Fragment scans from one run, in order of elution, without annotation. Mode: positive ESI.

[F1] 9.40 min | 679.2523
m/z | int (%)
180.1076 | 9
195.0871 | 8
197.0846 | 7
318.3044 | 7
335.1646 | 6
337.0200 | 12
337.1094 | 26
365.1347 | 100
366.1374 | 34
397.3064 | 7
559.3960 | 7
675.4832 | 7
675.5226 | 17
675.5954 | 9
676.5135 | 13
677.4493 | 10
677.4839 | 9
677.5274 | 13

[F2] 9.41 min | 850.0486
m/z | int (%)
161.0233 | 14
175.1274 | 22
176.1399 | 15
277.9828 | 13
487.2872 | 14
487.3502 | 16
545.3983 | 24
555.3547 | 14
563.9412 | 16
565.4056 | 15
695.9977 | 14
807.9763 | 100
809.0133 | 16
831.5360 | 17
846.5981 | 36
847.5322 | 14
847.5964 | 23
850.0534 | 42

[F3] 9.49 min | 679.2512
m/z | int (%)
101.0714 | 10
104.0788 | 8
161.0855 | 11
302.7307 | 11
337.1063 | 43
339.1141 | 11
365.1338 | 100
366.1438 | 32
372.2401 | 9
394.3359 | 9
520.2991 | 9
521.4226 | 8
597.9501 | 8
636.0592 | 9
658.5562 | 10
676.5302 | 17
677.4854 | 21
677.5237 | 26

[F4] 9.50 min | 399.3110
m/z | int (%)
203.2297 | 4
213.1201 | 16
243.2119 | 15
267.2512 | 4
305.2302 | 6
363.2481 | 12
397.2997 | 16
397.3856 | 12
399.3106 | 100

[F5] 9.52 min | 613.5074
m/z | int (%)
183.1502 | 20
189.1127 | 24
192.1469 | 24
195.1369 | 25
214.2233 | 27
223.2014 | 25
240.2308 | 20
243.2071 | 31
279.2199 | 72
279.2424 | 40
280.2469 | 44
297.2425 | 100
298.2447 | 37
305.2338 | 22
323.2928 | 24
353.2707 | 20
494.3504 | 25
596.4725 | 24

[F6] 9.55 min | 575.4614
m/z | int (%)
109.1034 | 52
165.0560 | 18
177.1084 | 15
183.1428 | 15
261.1768 | 24
261.2287 | 20
265.2608 | 15
268.2971 | 14
279.2377 | 31
295.2283 | 34
297.2500 | 20
319.2330 | 19
365.2395 | 15
397.3233 | 14
572.4679 | 13
573.4286 | 37
573.4590 | 28
575.4582 | 100

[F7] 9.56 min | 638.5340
m/z | int (%)
139.1091 | 10
162.1298 | 8
183.1330 | 13
184.1365 | 8
210.1647 | 10
227.1586 | 8
251.2248 | 9
256.1578 | 8
279.2319 | 42
297.2422 | 100
298.2519 | 22
335.2440 | 10
351.2304 | 13
617.5167 | 12
635.4841 | 8
635.5199 | 29
636.4797 | 14
636.5372 | 10

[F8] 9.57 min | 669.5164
m/z | int (%)
132.1014 | 8
157.1106 | 8
167.0802 | 8
196.1367 | 12
214.1323 | 7
283.2757 | 12
297.2504 | 9
327.1482 | 8
343.2806 | 9
354.1251 | 9
377.2498 | 8
399.3098 | 12
413.3701 | 9
572.1740 | 8
666.5845 | 9
666.8279 | 10
667.5480 | 8
669.5096 | 100

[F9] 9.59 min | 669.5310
m/z | int (%)
165.0001 | 41
208.1350 | 54
213.1488 | 100
232.1044 | 42
233.0273 | 46
267.1579 | 67
298.2431 | 55
313.2650 | 53
372.2912 | 71
374.3079 | 48
402.3121 | 50
411.1188 | 51
413.2311 | 47
429.0441 | 48
608.3496 | 58
666.6072 | 44
667.4619 | 76
667.5544 | 53

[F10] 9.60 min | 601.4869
m/z | int (%)
163.1539 | 1
227.1980 | 4
273.2018 | 1
281.2302 | 1
304.2350 | 1
317.1434 | 1
319.2253 | 11
320.1941 | 1
320.2229 | 2
365.1332 | 1
453.3855 | 1
545.4655 | 1
592.4279 | 1
599.3139 | 1
599.3793 | 2
599.4819 | 4
599.5178 | 3
601.4831 | 100

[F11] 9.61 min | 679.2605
m/z | int (%)
97.0671 | 13
183.1332 | 11
261.8853 | 12
267.2087 | 14
337.0538 | 16
337.1077 | 56
338.1233 | 15
365.0526 | 17
365.1394 | 100
366.0644 | 18
366.1382 | 42
380.2615 | 12
392.2048 | 12
395.3390 | 12
509.3814 | 19
597.4824 | 12
677.4922 | 15
677.5489 | 13

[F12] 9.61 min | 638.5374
m/z | int (%)
229.1348 | 20
230.1401 | 10
233.2290 | 21
234.2204 | 10
251.2327 | 10
261.2228 | 12
277.2140 | 20
279.2401 | 10
297.2434 | 100
298.2457 | 14
339.2931 | 19
340.2856 | 10
354.2575 | 10
617.5168 | 32
618.5262 | 13
619.5322 | 13
636.4976 | 11
636.5449 | 12

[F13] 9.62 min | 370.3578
m/z | int (%)
91.0467 | 24
95.0751 | 30
108.0849 | 24
109.1040 | 22
123.1187 | 21
161.1134 | 22
161.1323 | 20
201.1524 | 20
205.1739 | 24
219.1926 | 19
233.2236 | 49
243.2171 | 18
245.2115 | 23
247.2230 | 18
275.2780 | 25
368.3904 | 27
368.4264 | 36
370.3586 | 100

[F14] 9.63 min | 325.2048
m/z | int (%)
117.0730 | 94
323.2857 | 100

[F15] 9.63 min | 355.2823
m/z | int (%)
151.1166 | 55
240.9715 | 100
263.2271 | 94
353.1892 | 55

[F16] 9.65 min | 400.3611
m/z | int (%)
109.1047 | 40
125.0946 | 32
218.1879 | 25
227.1324 | 38
243.2006 | 12
276.2393 | 30
317.2271 | 15
321.1633 | 23
341.2878 | 32
345.3030 | 27
384.2724 | 21
400.3591 | 100

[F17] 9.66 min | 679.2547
m/z | int (%)
101.0596 | 5
133.0913 | 5
207.1270 | 5
233.1646 | 8
264.2742 | 6
311.2582 | 5
323.2417 | 5
337.0956 | 28
338.1091 | 30
346.2133 | 5
363.0262 | 5
365.0490 | 7
365.1395 | 100
366.1028 | 5
366.1416 | 14
452.3405 | 7
654.5967 | 5
677.4960 | 10

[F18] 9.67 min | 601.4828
m/z | int (%)
135.1048 | 13
195.1325 | 19
205.0900 | 13
207.0970 | 12
229.0030 | 15
249.1472 | 17
291.1967 | 18
311.2244 | 13
311.2590 | 16
319.2227 | 35
335.1789 | 12
351.1995 | 25
365.1400 | 26
413.4029 | 15
415.2228 | 17
475.7611 | 13
598.4995 | 13
601.4742 | 100

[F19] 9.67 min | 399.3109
m/z | int (%)
311.1772 | 15
316.2865 | 5
397.2288 | 21
397.3282 | 24
399.3143 | 100

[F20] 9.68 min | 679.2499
m/z | int (%)
191.1672 | 5
227.1266 | 5
281.2050 | 6
283.2330 | 5
337.1065 | 41
338.1086 | 10
339.1946 | 6
365.0357 | 10
365.0812 | 17
365.1361 | 100
366.1025 | 9
366.1342 | 17
367.1449 | 10
403.3348 | 4
676.5437 | 4
677.4360 | 6
677.5162 | 17
677.5627 | 6

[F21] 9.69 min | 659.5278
m/z | int (%)
176.1007 | 8
179.1018 | 9
227.1832 | 9
228.1732 | 10
257.1490 | 8
279.2340 | 14
311.2833 | 10
319.2293 | 22
349.2845 | 9
357.2330 | 9
375.2371 | 19
376.2227 | 10
379.2909 | 11
381.1389 | 9
562.4058 | 12
656.4565 | 10
656.5314 | 9
657.4947 | 100

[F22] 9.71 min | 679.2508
m/z | int (%)
201.1268 | 6
227.2064 | 6
235.2052 | 5
254.1389 | 5
276.2513 | 7
306.1812 | 5
336.9570 | 7
337.0393 | 5
337.0994 | 42
338.1049 | 15
365.0361 | 6
365.1361 | 100
366.1411 | 27
367.1426 | 5
510.3798 | 6
535.3937 | 6
554.2593 | 5
676.5403 | 5

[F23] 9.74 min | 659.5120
m/z | int (%)
173.1496 | 3
277.1612 | 3
318.1689 | 3
325.2614 | 3
330.2656 | 4
335.3449 | 3
375.2280 | 4
375.2580 | 8
376.2463 | 3
377.2682 | 26
378.2691 | 4
395.2631 | 3
403.2200 | 3
403.2509 | 3
573.4277 | 3
657.3937 | 9
657.5010 | 20
659.5183 | 100

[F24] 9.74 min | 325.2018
m/z | int (%)
211.0793 | 18
323.1690 | 17
325.2003 | 100

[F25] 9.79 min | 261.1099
m/z | int (%)
177.0527 | 15
261.1074 | 100

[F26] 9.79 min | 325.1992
m/z | int (%)
98.9811 | 17
189.0471 | 16
262.9013 | 7
284.8820 | 6
323.1834 | 23
325.1975 | 100

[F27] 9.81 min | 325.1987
m/z | int (%)
245.0177 | 14
261.8745 | 9
307.1591 | 8
323.3000 | 24
325.1965 | 100

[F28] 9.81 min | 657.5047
m/z | int (%)
147.0750 | 10
165.1340 | 11
221.2132 | 13
268.0867 | 9
277.1632 | 11
279.1463 | 8
319.1147 | 7
319.2249 | 12
327.2311 | 8
377.2649 | 25
390.2596 | 13
403.2931 | 11
488.3783 | 10
569.4452 | 18
570.3853 | 18
654.9326 | 7
655.5139 | 8
657.4963 | 100

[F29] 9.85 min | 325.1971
m/z | int (%)
97.0994 | 13
158.9570 | 11
279.9026 | 5
308.2577 | 11
323.1307 | 8
325.1944 | 100

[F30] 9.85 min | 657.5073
m/z | int (%)
170.0780 | 43
219.1887 | 73
319.2218 | 57
327.2313 | 88
328.2120 | 42
335.2411 | 42
339.1076 | 43
339.1955 | 50
345.1663 | 70
373.2346 | 50
376.3027 | 56
377.1960 | 42
505.3935 | 50
567.4351 | 45
599.4691 | 44
603.3872 | 56
639.4835 | 62
655.4872 | 100

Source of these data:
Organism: Homo sapiens
Instrument: maXis
Method: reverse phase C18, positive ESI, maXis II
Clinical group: deceased
Extract: 80% methanol
Material: skin swab
Treatment: decomposition of donor body outdoors
Title: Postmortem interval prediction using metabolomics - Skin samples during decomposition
